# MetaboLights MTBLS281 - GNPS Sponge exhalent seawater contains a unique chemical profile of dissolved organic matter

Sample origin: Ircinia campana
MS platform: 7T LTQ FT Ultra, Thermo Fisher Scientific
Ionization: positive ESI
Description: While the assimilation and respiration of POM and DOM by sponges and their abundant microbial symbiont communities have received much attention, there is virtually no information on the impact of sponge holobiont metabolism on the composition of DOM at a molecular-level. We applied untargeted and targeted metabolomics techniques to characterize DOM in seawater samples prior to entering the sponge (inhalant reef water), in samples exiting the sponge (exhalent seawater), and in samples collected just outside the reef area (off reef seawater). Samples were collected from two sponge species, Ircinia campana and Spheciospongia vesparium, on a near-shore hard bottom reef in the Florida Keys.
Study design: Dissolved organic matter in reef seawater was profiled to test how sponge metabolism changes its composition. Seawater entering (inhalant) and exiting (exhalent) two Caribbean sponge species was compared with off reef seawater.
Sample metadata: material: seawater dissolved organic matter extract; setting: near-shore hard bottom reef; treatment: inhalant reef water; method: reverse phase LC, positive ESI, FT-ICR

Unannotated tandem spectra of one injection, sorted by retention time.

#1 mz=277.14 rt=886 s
146.9816  2%, 150.9762  4%, 171.0751  3%, 172.9524  5%, 187.0646  3%, 194.9829  3%, 199.2077  4%, 203.1246  4%, 207.1302  2%, 213.0970  5%, 217.1376  13%, 218.9460  4%, 222.9667  2%, 231.0604  17%, 231.9670  5%, 234.2372  2%, 235.1217  14%, 240.9607  8%, 244.9438  3%, 249.1514  8%, 259.1002  100%, 260.0677  5%

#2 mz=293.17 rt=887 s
181.1676  2%, 195.1491  2%, 201.1958  2%, 205.0634  2%, 219.1509  73%, 220.1014  33%, 229.1929  7%, 231.1877  3%, 233.0333  4%, 235.0788  3%, 237.0212  4%, 247.0375  10%, 248.1308  4%, 249.0814  2%, 251.0977  4%, 256.7211  3%, 257.2560  11%, 261.0289  5%, 263.2324  2%, 265.2071  9%, 275.0932  100%, 276.1438  4%

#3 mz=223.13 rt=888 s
124.9428  2%, 135.0229  3%, 149.1137  2%, 159.1246  3%, 160.9759  1%, 162.0560  2%, 163.0620  8%, 165.0498  3%, 167.0568  3%, 177.0696  12%, 179.1699  2%, 181.0609  5%, 187.0447  1%, 191.0450  1%, 195.0513  5%, 205.0176  100%, 206.1392  3%

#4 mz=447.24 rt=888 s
239.0793  2%, 265.1216  3%, 283.1597  3%, 300.9349  3%, 319.2571  2%, 321.1862  2%, 360.0590  2%, 365.1715  2%, 367.0355  4%, 383.0406  12%, 385.1844  4%, 386.9387  4%, 393.2803  2%, 400.9959  14%, 402.1975  6%, 403.1216  3%, 411.0515  14%, 416.3249  2%, 424.4407  2%, 428.3361  18%, 429.0899  100%, 430.1414  6%

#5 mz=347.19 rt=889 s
201.0177  2%, 221.0735  2%, 239.0904  2%, 245.0270  2%, 257.2453  2%, 259.3234  3%, 269.0977  5%, 271.1808  3%, 273.1942  2%, 283.0974  12%, 287.0881  6%, 289.1296  3%, 301.2177  14%, 302.0092  3%, 303.1705  4%, 305.1235  2%, 311.1271  16%, 315.0427  3%, 319.2243  4%, 328.1509  3%, 329.0518  100%, 330.1556  5%

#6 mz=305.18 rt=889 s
189.0461  3%, 203.0801  3%, 207.0583  6%, 217.0437  3%, 219.0083  3%, 227.0868  3%, 228.9309  2%, 231.0112  2%, 241.0152  5%, 243.0695  3%, 245.0072  8%, 247.0104  4%, 259.0688  15%, 260.2467  3%, 261.1184  4%, 262.9293  3%, 269.1972  15%, 273.1516  2%, 277.1042  4%, 286.2518  3%, 287.0551  100%, 288.1873  5%

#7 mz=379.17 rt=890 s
185.9952  2%, 203.2322  2%, 234.0061  2%, 247.1081  2%, 251.1622  2%, 255.0608  2%, 289.1672  2%, 305.1238  2%, 315.1905  9%, 317.2470  2%, 319.2011  7%, 320.9817  2%, 333.0908  18%, 333.7496  2%, 334.3531  2%, 335.1766  2%, 343.0085  26%, 344.2443  4%, 351.0987  3%, 360.2723  2%, 361.0227  100%, 362.0654  7%

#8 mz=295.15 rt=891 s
166.9365  2%, 195.0378  2%, 207.1894  4%, 217.1464  4%, 219.1268  6%, 220.1734  8%, 221.1548  26%, 222.2024  4%, 231.2306  6%, 233.1484  4%, 235.1549  9%, 237.0944  13%, 239.1038  3%, 249.1669  22%, 250.0088  5%, 250.9820  8%, 259.1007  19%, 264.8506  4%, 266.9729  14%, 276.2285  14%, 276.9836  100%, 277.8412  6%

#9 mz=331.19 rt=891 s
193.1982  2%, 201.0661  3%, 203.1532  2%, 215.1141  3%, 232.9312  3%, 249.1962  3%, 257.1029  3%, 267.1814  4%, 269.1729  4%, 271.1535  8%, 273.2214  2%, 275.1972  2%, 277.3450  2%, 285.1149  27%, 286.2638  3%, 287.1315  5%, 289.0995  4%, 295.1653  16%, 299.1442  6%, 303.1409  11%, 313.0645  100%, 314.0079  6%

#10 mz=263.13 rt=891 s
136.9925  2%, 154.0358  2%, 175.2210  2%, 177.1862  3%, 179.0724  3%, 185.1632  2%, 189.2121  4%, 193.1288  3%, 199.2137  3%, 203.0180  15%, 204.0999  2%, 205.0060  2%, 207.1084  3%, 217.0429  25%, 218.1065  3%, 219.0998  5%, 221.1399  7%, 227.2408  5%, 231.0856  3%, 235.1093  4%, 245.0685  100%, 245.9402  5%

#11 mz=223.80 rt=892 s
121.0434  3%, 137.0775  2%, 139.0038  4%, 148.9624  6%, 152.0636  3%, 159.1417  3%, 161.1090  3%, 163.0826  16%, 164.0922  4%, 165.0045  8%, 177.0904  17%, 177.9860  6%, 179.1206  3%, 180.0706  2%, 181.0105  4%, 182.2307  2%, 182.9850  4%, 192.0349  4%, 194.9628  9%, 196.2441  4%, 205.0437  100%, 206.0517  28%

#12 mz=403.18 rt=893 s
133.0125  2%, 253.1868  3%, 285.3528  2%, 293.3516  3%, 313.2007  2%, 316.7851  3%, 323.3769  4%, 331.2115  2%, 339.1367  7%, 341.0737  4%, 343.0670  4%, 345.1073  2%, 349.1694  4%, 357.1148  27%, 358.1765  3%, 359.2282  12%, 361.2596  3%, 367.1376  19%, 371.0706  3%, 375.2608  2%, 385.1382  100%, 386.0988  6%

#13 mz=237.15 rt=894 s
109.0354  3%, 121.0916  2%, 133.0331  3%, 135.1258  4%, 138.9908  2%, 149.1358  5%, 151.0992  2%, 153.0215  4%, 159.0739  40%, 163.0055  7%, 175.2281  4%, 177.0187  26%, 178.2056  2%, 179.0045  3%, 181.0493  15%, 191.0396  27%, 194.0780  4%, 195.0951  6%, 201.0734  6%, 209.0757  10%, 219.1120  100%, 219.9536  3%

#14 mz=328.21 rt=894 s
164.9440  3%, 213.0572  3%, 215.9680  7%, 236.0023  3%, 250.1764  6%, 254.0377  3%, 265.0333  9%, 268.1003  5%, 269.0938  5%, 270.0479  4%, 271.0936  4%, 279.0635  4%, 282.0156  5%, 283.0489  46%, 283.9956  4%, 285.1252  2%, 285.9051  2%, 292.0130  5%, 292.9241  24%, 300.2112  12%, 310.0664  60%, 310.9790  100%

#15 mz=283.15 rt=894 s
122.9253  3%, 134.0949  2%, 177.0793  1%, 181.0392  1%, 201.0908  2%, 204.9893  1%, 207.0509  2%, 208.9632  2%, 211.1638  3%, 219.1001  3%, 221.0965  4%, 223.0329  10%, 225.0852  11%, 235.1108  1%, 237.1154  7%, 238.1841  3%, 239.1157  3%, 241.0335  2%, 247.1137  8%, 255.2391  6%, 265.0555  100%, 266.1156  3%

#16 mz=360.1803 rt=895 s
190.1745  4%, 203.0690  4%, 218.1277  6%, 278.0953  3%, 282.0742  5%, 296.8750  6%, 298.2618  10%, 300.3456  4%, 301.1936  10%, 310.2031  4%, 314.0205  22%, 315.1471  15%, 316.0635  6%, 323.1687  4%, 324.1507  9%, 325.0834  9%, 327.9998  4%, 331.3598  4%, 332.2456  10%, 341.1523  16%, 342.1319  100%, 342.9874  42%

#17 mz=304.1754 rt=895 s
164.0438  4%, 203.0802  7%, 230.0716  5%, 232.1303  4%, 240.2204  5%, 243.1943  7%, 244.0171  13%, 245.1212  4%, 247.2744  9%, 258.2041  17%, 259.2267  7%, 260.0221  13%, 261.1820  12%, 262.2796  6%, 267.1993  6%, 268.1339  10%, 272.3307  6%, 276.1275  15%, 277.0885  9%, 285.2135  24%, 286.1555  100%, 287.0119  25%

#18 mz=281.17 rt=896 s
156.0570  3%, 184.9409  4%, 190.9926  3%, 193.1174  3%, 195.0311  10%, 196.9518  4%, 199.0447  3%, 203.1938  4%, 207.0901  4%, 211.1107  4%, 217.1637  6%, 219.0255  4%, 221.2106  5%, 222.1523  3%, 234.9979  20%, 236.8943  8%, 238.1962  3%, 239.2132  6%, 245.1117  18%, 253.0976  12%, 263.1132  100%, 264.0736  5%

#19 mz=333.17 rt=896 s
138.0811  3%, 205.1540  5%, 209.2175  2%, 217.0490  2%, 243.1658  2%, 244.9973  3%, 251.0005  3%, 255.0750  4%, 259.2472  4%, 269.1653  7%, 271.2674  4%, 273.0854  6%, 279.1280  3%, 285.2411  2%, 287.0250  19%, 288.2223  3%, 289.1212  3%, 297.0625  14%, 301.0297  3%, 305.1717  6%, 315.1242  100%, 315.9937  5%

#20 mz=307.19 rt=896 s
179.0931  2%, 191.1704  2%, 206.8631  2%, 209.1847  2%, 219.0771  3%, 225.2023  2%, 229.0181  2%, 233.2934  2%, 235.2810  2%, 243.0128  5%, 247.1608  5%, 249.1164  6%, 251.1464  2%, 261.0918  15%, 262.0904  3%, 263.1257  4%, 265.0381  2%, 271.0747  15%, 279.0846  8%, 289.0020  100%, 290.0648  7%, 293.1265  2%

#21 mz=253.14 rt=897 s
119.0933  2%, 125.1043  2%, 147.1708  2%, 157.1097  2%, 167.0563  3%, 171.0203  3%, 173.0443  2%, 175.1435  4%, 179.0801  2%, 183.1179  2%, 189.0641  3%, 191.1293  2%, 193.1359  9%, 194.9867  4%, 197.1978  5%, 207.1277  21%, 211.0343  5%, 217.1031  12%, 220.9746  5%, 225.1110  11%, 235.0312  100%, 236.1213  3%

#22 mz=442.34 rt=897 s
257.1505  2%, 315.1301  2%, 353.3263  3%, 370.2935  2%, 371.1591  2%, 378.1161  6%, 379.2145  8%, 382.2075  2%, 389.2375  4%, 396.2032  12%, 397.2037  20%, 398.3528  6%, 399.2515  3%, 406.1006  7%, 406.9377  13%, 408.4200  2%, 410.2353  5%, 414.2862  4%, 415.3512  2%, 424.1434  37%, 425.1196  100%, 432.7432  2%

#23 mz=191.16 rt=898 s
99.9363  3%, 100.9442  6%, 107.0959  10%, 110.0703  3%, 114.9383  81%, 118.9629  6%, 121.0920  4%, 129.0885  3%, 130.8994  7%, 133.0156  7%, 135.0515  15%, 136.0935  3%, 145.1187  9%, 147.1820  11%, 149.0541  30%, 149.9404  69%, 163.0873  44%, 164.1309  4%, 167.9048  7%, 173.0311  100%, 174.0894  8%, 175.1433  7%

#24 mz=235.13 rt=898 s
131.0531  1%, 147.0798  3%, 149.0186  2%, 152.9871  2%, 159.0529  2%, 161.0267  7%, 162.9848  2%, 164.9996  3%, 171.1873  2%, 173.1319  5%, 174.9976  14%, 177.0572  8%, 179.0704  20%, 189.1125  27%, 190.1070  2%, 191.1545  5%, 192.0129  1%, 193.1075  7%, 199.0514  9%, 203.0967  1%, 207.1349  9%, 217.0383  100%

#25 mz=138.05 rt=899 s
56.0073  6%, 68.9196  3%, 82.0277  8%, 82.9896  4%, 92.9447  2%, 95.8925  100%, 96.9122  40%, 109.0885  10%, 109.8907  39%, 119.9912  33%, 121.0834  4%

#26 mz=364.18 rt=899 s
133.0075  14%, 140.0841  3%, 161.0393  23%, 168.0368  33%, 179.0589  100%, 186.0563  13%, 249.0889  2%, 285.3353  2%, 290.1429  2%, 300.2127  3%, 301.2771  3%, 304.1683  2%, 318.0766  17%, 319.1886  11%, 320.0595  3%, 327.2277  3%, 328.2335  12%, 329.1033  6%, 336.0739  3%, 345.3805  14%, 346.2085  76%, 347.2283  24%

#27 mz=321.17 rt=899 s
174.9668  2%, 201.1427  2%, 203.1686  3%, 225.1156  3%, 229.1982  3%, 231.1606  2%, 235.0806  3%, 243.1028  4%, 245.1331  2%, 257.1662  9%, 259.2487  3%, 261.0803  8%, 263.1066  2%, 275.0957  16%, 276.0748  3%, 277.1273  3%, 279.1581  3%, 285.1130  13%, 288.9954  3%, 291.2391  3%, 293.1691  3%, 303.0747  100%

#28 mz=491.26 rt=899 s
241.2216  4%, 309.0447  3%, 359.2194  2%, 363.0422  2%, 403.1919  2%, 403.9353  2%, 409.3032  3%, 411.0851  4%, 425.0485  2%, 427.1933  2%, 429.2428  3%, 431.3154  4%, 437.1854  4%, 445.1455  10%, 446.3668  3%, 447.2711  5%, 455.0724  15%, 456.0596  3%, 458.9634  3%, 463.2298  3%, 473.1343  100%, 474.0063  12%

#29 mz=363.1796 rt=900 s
219.1243  3%, 235.1517  2%, 253.2305  3%, 255.2764  2%, 267.2424  2%, 283.0954  2%, 289.2425  5%, 299.0376  4%, 301.3329  2%, 302.9924  6%, 309.1582  4%, 315.9563  3%, 317.1975  16%, 318.2063  5%, 319.1007  6%, 326.2341  3%, 327.1489  21%, 330.9966  4%, 335.2790  3%, 344.2188  11%, 345.0699  100%, 345.9393  5%

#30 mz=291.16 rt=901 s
146.9526  2%, 149.0552  2%, 163.0052  2%, 175.0690  3%, 186.9106  3%, 191.1353  2%, 201.0197  2%, 203.0584  2%, 215.1153  3%, 217.0625  3%, 227.1923  3%, 231.1000  7%, 235.1790  2%, 245.0396  20%, 246.0388  2%, 247.0315  9%, 249.1990  5%, 255.0229  11%, 263.1742  9%, 272.2221  6%, 273.0961  100%, 274.0137  7%

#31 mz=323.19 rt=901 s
207.1118  2%, 216.9078  2%, 235.0455  3%, 243.1299  3%, 245.0100  4%, 249.0387  3%, 251.2199  3%, 253.1923  2%, 259.2402  7%, 263.1240  11%, 265.2186  3%, 266.9497  4%, 277.2043  15%, 278.2038  3%, 279.1440  4%, 281.2383  2%, 287.2038  18%, 291.2677  6%, 293.1381  3%, 295.1156  7%, 305.1519  100%, 306.1139  5%

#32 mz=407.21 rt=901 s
263.1585  3%, 291.0382  3%, 315.1594  3%, 319.1184  3%, 329.3057  3%, 333.0461  3%, 343.3354  6%, 345.1431  3%, 347.0871  7%, 349.1257  6%, 353.0654  5%, 361.2251  12%, 362.0967  8%, 363.0921  8%, 364.0677  3%, 371.1941  28%, 375.0675  5%, 379.0787  4%, 388.1595  4%, 389.0184  100%, 389.8804  12%, 397.4201  3%

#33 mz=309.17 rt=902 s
163.0367  2%, 181.1800  2%, 207.1139  2%, 209.1974  2%, 225.2201  3%, 227.2353  2%, 235.1469  2%, 236.1614  3%, 239.0495  3%, 245.0535  6%, 249.1081  13%, 251.0575  3%, 253.1976  2%, 263.0663  17%, 264.1284  3%, 265.1177  5%, 267.1825  4%, 273.0263  18%, 281.1572  9%, 290.2803  9%, 291.0787  100%, 292.0047  6%

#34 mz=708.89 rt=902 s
215.1532  4%, 224.0550  5%, 297.1634  4%, 354.1014  4%, 388.1013  5%, 470.3221  5%, 520.3912  4%, 590.2189  6%, 605.0571  4%, 644.8849  7%, 654.2954  9%, 655.3088  10%, 664.0970  18%, 665.2770  9%, 672.2513  6%, 672.8210  4%, 673.4062  10%, 681.4596  6%, 684.9962  4%, 690.1284  46%, 691.0314  100%, 700.4684  9%

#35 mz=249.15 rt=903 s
145.1027  5%, 148.8911  4%, 159.1581  3%, 161.0010  5%, 172.9930  3%, 174.9986  4%, 176.9783  3%, 184.9139  4%, 187.0211  5%, 189.1001  14%, 191.2022  5%, 193.0878  8%, 203.1146  19%, 204.1277  3%, 205.1529  4%, 207.0114  9%, 213.0730  10%, 217.1104  4%, 221.0449  8%, 231.0424  100%, 232.1895  5%, 249.1490  17%

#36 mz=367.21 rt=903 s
276.9282  3%, 279.2596  3%, 285.0060  2%, 287.0854  5%, 289.0763  3%, 295.0664  3%, 303.1485  5%, 304.0254  3%, 305.0334  4%, 306.9625  5%, 313.1244  4%, 320.3628  3%, 321.0349  18%, 322.1116  15%, 322.9849  5%, 325.3650  4%, 330.9949  11%, 335.0729  4%, 339.1116  3%, 348.0765  10%, 349.0422  100%, 350.0444  13%

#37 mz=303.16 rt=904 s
147.0504  3%, 149.0059  2%, 191.1159  2%, 201.0660  3%, 216.8559  3%, 219.0477  5%, 225.0930  4%, 231.1249  3%, 239.1679  4%, 241.0792  6%, 243.0764  8%, 245.1028  6%, 247.1693  4%, 248.9982  4%, 256.9674  23%, 259.0321  4%, 261.0993  6%, 267.0473  13%, 275.1960  9%, 285.0840  100%, 286.1121  7%, 288.3032  3%

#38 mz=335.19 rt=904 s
189.1857  2%, 209.0766  2%, 221.1567  2%, 229.1986  2%, 234.7902  2%, 245.1862  3%, 247.1859  3%, 253.1610  3%, 257.0976  4%, 260.9779  3%, 271.1467  9%, 273.0264  3%, 274.8908  4%, 277.0281  2%, 281.1322  10%, 289.0657  16%, 290.2202  2%, 291.1559  5%, 299.0852  16%, 307.1917  3%, 317.1255  100%, 318.0172  4%

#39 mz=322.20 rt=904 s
121.0132  5%, 173.1438  2%, 207.9882  4%, 220.1775  5%, 233.9330  2%, 238.0971  4%, 248.0215  3%, 250.1296  2%, 258.2033  3%, 259.1778  3%, 260.1584  2%, 262.1512  8%, 266.3130  2%, 276.2169  6%, 277.0254  14%, 278.1853  4%, 279.1372  4%, 286.1525  12%, 290.2446  3%, 292.1861  3%, 304.1577  100%, 305.0202  9%

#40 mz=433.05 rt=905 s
131.0134  4%, 171.1132  4%, 183.1887  3%, 243.1853  13%, 244.2253  9%, 287.2328  5%, 305.2323  3%, 351.1241  6%, 361.1126  3%, 368.9897  14%, 370.9443  61%, 372.9914  8%, 386.1325  5%, 387.1151  24%, 388.0334  6%, 389.2968  6%, 396.2688  6%, 397.0971  27%, 401.1682  4%, 414.1783  44%, 415.1058  100%, 416.1248  7%

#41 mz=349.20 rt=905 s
221.0453  4%, 233.0581  2%, 239.1819  3%, 242.9801  2%, 257.1266  2%, 261.1503  4%, 271.2261  2%, 285.1175  8%, 287.1479  4%, 289.1454  5%, 293.1102  3%, 295.1757  3%, 303.1088  17%, 304.1803  6%, 305.0431  6%, 307.1944  2%, 313.1168  22%, 317.1308  3%, 320.9126  4%, 331.0412  100%, 332.1241  5%, 349.1962  4%

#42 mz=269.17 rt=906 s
123.1669  3%, 135.0662  4%, 149.0370  4%, 153.0862  14%, 159.0487  3%, 167.1414  3%, 173.0905  13%, 177.1343  5%, 181.0673  3%, 187.1974  3%, 191.1534  9%, 201.1110  3%, 208.9822  6%, 210.1428  5%, 219.1932  3%, 223.0232  13%, 225.1186  5%, 227.0946  5%, 233.1191  19%, 241.0200  11%, 251.0776  100%, 252.0928  3%

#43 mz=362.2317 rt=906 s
171.1309  5%, 184.9911  5%, 199.0305  6%, 214.8380  5%, 272.2607  6%, 273.9774  8%, 284.0869  5%, 298.1854  8%, 299.1841  6%, 300.2166  10%, 302.1071  9%, 303.2507  6%, 308.2605  7%, 316.2036  16%, 317.1191  29%, 320.1587  7%, 326.1238  21%, 327.1252  11%, 331.3905  7%, 334.1462  5%, 344.0824  100%, 345.0485  40%

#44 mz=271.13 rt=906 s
106.9369  13%, 120.8895  5%, 132.9339  6%, 144.9373  3%, 146.9688  3%, 159.0141  5%, 174.9388  3%, 201.1230  3%, 203.0613  3%, 207.1273  3%, 209.0970  4%, 211.1321  14%, 215.0835  5%, 225.0638  11%, 226.1598  3%, 226.9593  4%, 229.0762  6%, 235.1407  19%, 239.0792  3%, 243.1727  11%, 253.0646  100%, 254.1710  5%

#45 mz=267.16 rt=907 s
133.0357  2%, 152.9306  3%, 161.1568  2%, 163.0708  2%, 165.0321  3%, 189.1452  6%, 193.1954  4%, 195.0489  5%, 202.8628  4%, 205.0470  2%, 206.9486  7%, 209.1211  4%, 211.0113  2%, 213.2266  4%, 221.0791  13%, 223.1296  3%, 225.1098  4%, 231.1340  21%, 239.1514  10%, 249.0745  100%, 250.0151  12%, 252.2363  3%

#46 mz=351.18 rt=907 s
232.9881  2%, 235.1777  2%, 243.0695  2%, 245.2162  4%, 263.1888  3%, 269.0958  3%, 273.0238  2%, 277.2224  2%, 287.1454  5%, 289.1795  2%, 291.0975  8%, 297.2472  4%, 305.0319  18%, 306.2362  3%, 307.2156  3%, 307.9805  2%, 310.1852  2%, 315.1310  19%, 323.1268  12%, 332.1927  10%, 333.0501  100%, 333.9948  8%

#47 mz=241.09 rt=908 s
155.0558  1%, 176.9616  3%, 179.0309  30%, 181.0736  6%, 195.0759  9%, 196.0857  3%, 197.0702  2%, 199.0417  4%, 205.0519  13%, 209.2559  2%, 210.1506  2%, 213.1379  3%, 222.9872  100%, 223.8282  3%

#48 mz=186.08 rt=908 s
59.9140  5%, 95.9949  1%, 98.0141  4%, 113.9320  2%, 116.0750  1%, 125.9173  30%, 127.0362  5%, 137.9872  8%, 140.0420  7%, 141.9163  4%, 143.9606  33%, 149.9229  3%, 150.9954  2%, 154.0288  2%, 156.0452  3%, 156.8486  2%, 167.9794  100%, 169.1683  7%, 171.1141  2%

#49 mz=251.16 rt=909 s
95.0476  2%, 109.0804  2%, 117.0882  2%, 137.1073  3%, 149.1328  2%, 153.1187  4%, 161.0302  2%, 163.0343  2%, 165.1555  1%, 167.0149  3%, 173.0075  3%, 177.1983  3%, 187.0978  3%, 191.0422  5%, 192.9833  8%, 205.0200  13%, 207.0559  2%, 209.0522  13%, 215.0562  7%, 223.0865  4%, 233.0601  100%, 233.9034  5%

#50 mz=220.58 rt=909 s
135.0761  3%, 151.1163  3%, 159.9548  5%, 161.0642  15%, 162.1530  3%, 163.9530  4%, 165.0444  4%, 174.1422  6%, 175.0158  12%, 176.0118  9%, 177.0310  8%, 178.0053  14%, 179.0519  16%, 185.1399  6%, 190.8989  5%, 192.0679  17%, 193.1591  17%, 202.0424  40%, 203.0379  100%, 204.1209  16%, 205.2431  2%, 206.0649  5%

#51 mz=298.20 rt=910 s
138.9522  8%, 142.0899  13%, 200.0169  4%, 212.1854  5%, 216.0081  5%, 235.1160  5%, 238.0966  14%, 239.1182  5%, 245.2721  9%, 252.0067  54%, 253.0676  44%, 254.1169  7%, 255.1387  8%, 256.2808  5%, 257.1229  9%, 262.0629  6%, 263.0756  25%, 265.9187  4%, 270.1584  90%, 280.1754  100%, 281.0227  56%, 285.9301  5%

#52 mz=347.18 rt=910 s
174.0095  15%, 188.9412  2%, 225.0580  2%, 241.2608  3%, 251.1195  2%, 255.2226  2%, 265.2499  2%, 267.2859  2%, 269.2320  3%, 273.0161  2%, 283.1196  6%, 285.2439  3%, 287.2013  9%, 293.3470  3%, 301.2285  16%, 302.1528  2%, 303.1524  7%, 305.1114  2%, 311.0788  20%, 319.1247  5%, 329.0976  100%, 330.1437  3%

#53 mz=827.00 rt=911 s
452.1537  8%, 486.3008  7%, 488.2365  13%, 544.4396  9%, 585.9598  7%, 636.0973  7%, 638.3143  9%, 704.3217  7%, 710.1532  7%, 738.2972  8%, 754.2067  10%, 762.0552  12%, 770.6215  11%, 772.6639  8%, 780.1805  21%, 782.4871  18%, 783.1447  16%, 789.8689  16%, 791.2573  31%, 808.1840  100%, 809.2144  100%, 818.4039  8%

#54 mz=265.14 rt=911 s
145.0483  2%, 150.9842  2%, 157.0513  2%, 166.8846  2%, 173.0383  3%, 175.1355  3%, 177.1367  3%, 187.1212  5%, 191.0695  3%, 194.9277  2%, 201.1545  2%, 205.0028  11%, 208.9958  3%, 218.9196  17%, 220.0368  2%, 220.9613  5%, 223.1212  4%, 229.0285  9%, 237.1295  10%, 247.0611  100%, 248.0436  3%, 250.0946  2%

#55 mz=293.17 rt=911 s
134.9717  2%, 177.0939  2%, 187.1493  2%, 191.0741  3%, 205.0380  2%, 210.9956  2%, 217.2638  2%, 219.1508  29%, 220.1924  14%, 229.2251  4%, 231.1429  4%, 232.9961  8%, 235.1589  4%, 247.0734  18%, 249.0328  5%, 251.1169  2%, 257.0281  14%, 261.0651  6%, 265.1210  11%, 275.0838  100%, 276.0809  4%, 278.0434  3%

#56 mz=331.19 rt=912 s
175.1883  3%, 185.0734  3%, 201.1742  2%, 203.1218  3%, 231.0629  10%, 235.1422  3%, 239.1071  2%, 249.1275  2%, 251.3155  2%, 255.3093  2%, 257.1461  8%, 267.2847  4%, 269.0894  2%, 271.0473  6%, 273.1251  2%, 285.1027  20%, 287.1592  6%, 289.1104  5%, 295.2078  9%, 303.0687  6%, 313.0337  100%, 313.9917  5%

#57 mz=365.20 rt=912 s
207.1030  2%, 233.1119  2%, 249.1641  2%, 287.1104  3%, 291.0698  4%, 293.0884  2%, 301.0390  5%, 302.9389  3%, 305.1084  2%, 306.9033  4%, 317.0705  2%, 319.1152  16%, 320.1842  5%, 321.2230  5%, 328.1929  3%, 328.9756  15%, 333.1208  3%, 336.8904  2%, 346.0246  3%, 347.0971  100%, 348.1211  13%, 356.1777  3%

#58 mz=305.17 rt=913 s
173.0942  2%, 205.1207  3%, 207.0160  4%, 214.9608  2%, 226.9695  2%, 230.9787  3%, 240.9619  8%, 242.9641  3%, 245.0853  7%, 246.0007  2%, 247.0468  5%, 249.0758  2%, 259.1210  15%, 260.1411  4%, 261.0573  7%, 262.1523  2%, 263.0930  4%, 269.0999  18%, 277.0383  7%, 286.1452  4%, 287.1158  100%, 288.0251  10%

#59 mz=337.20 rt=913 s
151.0854  3%, 189.1064  2%, 191.1710  3%, 195.1776  2%, 207.1919  3%, 221.1570  2%, 235.1669  14%, 255.3004  2%, 261.1239  3%, 273.1318  5%, 277.0298  4%, 279.1459  2%, 280.8721  2%, 291.1127  14%, 291.9847  2%, 293.2276  4%, 295.1269  2%, 301.0660  11%, 305.1369  7%, 309.1933  6%, 319.0695  100%, 320.1557  4%

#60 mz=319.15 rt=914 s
175.1241  2%, 203.0148  2%, 205.0910  3%, 217.1232  3%, 219.0693  2%, 223.2343  4%, 231.1024  5%, 243.2052  2%, 245.1171  6%, 247.1992  5%, 255.1559  9%, 259.0207  5%, 263.0927  2%, 273.0324  21%, 273.9430  4%, 275.0812  9%, 277.0344  3%, 283.2313  20%, 291.3180  9%, 298.6999  2%, 301.0877  100%, 301.7058  3%

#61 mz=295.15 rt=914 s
146.9778  14%, 210.9913  3%, 215.1784  4%, 216.9835  4%, 221.0908  4%, 223.2038  6%, 231.0923  6%, 234.1267  3%, 235.0365  11%, 237.0167  3%, 239.1778  2%, 249.0720  16%, 249.9315  3%, 251.1215  6%, 253.0860  8%, 259.1057  21%, 263.0213  13%, 267.1454  4%, 276.1071  8%, 277.0918  100%, 277.9688  5%, 295.1497  7%

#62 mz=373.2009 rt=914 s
190.0853  3%, 229.1874  5%, 255.1608  4%, 257.1510  3%, 279.1414  3%, 282.9936  3%, 294.9969  3%, 299.2921  3%, 309.2065  8%, 311.1890  4%, 313.1971  19%, 314.1978  3%, 327.1192  18%, 328.2617  4%, 329.2138  7%, 331.1426  3%, 337.1619  19%, 341.0827  3%, 345.2460  7%, 354.1436  6%, 355.0974  100%, 356.1197  9%

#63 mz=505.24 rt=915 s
359.1800  3%, 375.0467  4%, 391.0637  3%, 399.1766  4%, 404.9810  3%, 417.0581  5%, 427.1158  3%, 433.4413  4%, 441.1843  5%, 442.3059  3%, 443.2347  7%, 445.0679  6%, 447.0023  3%, 449.1624  5%, 451.0671  5%, 459.2623  11%, 460.2802  4%, 461.2035  12%, 469.1651  32%, 470.0998  4%, 487.0854  100%, 488.1367  13%
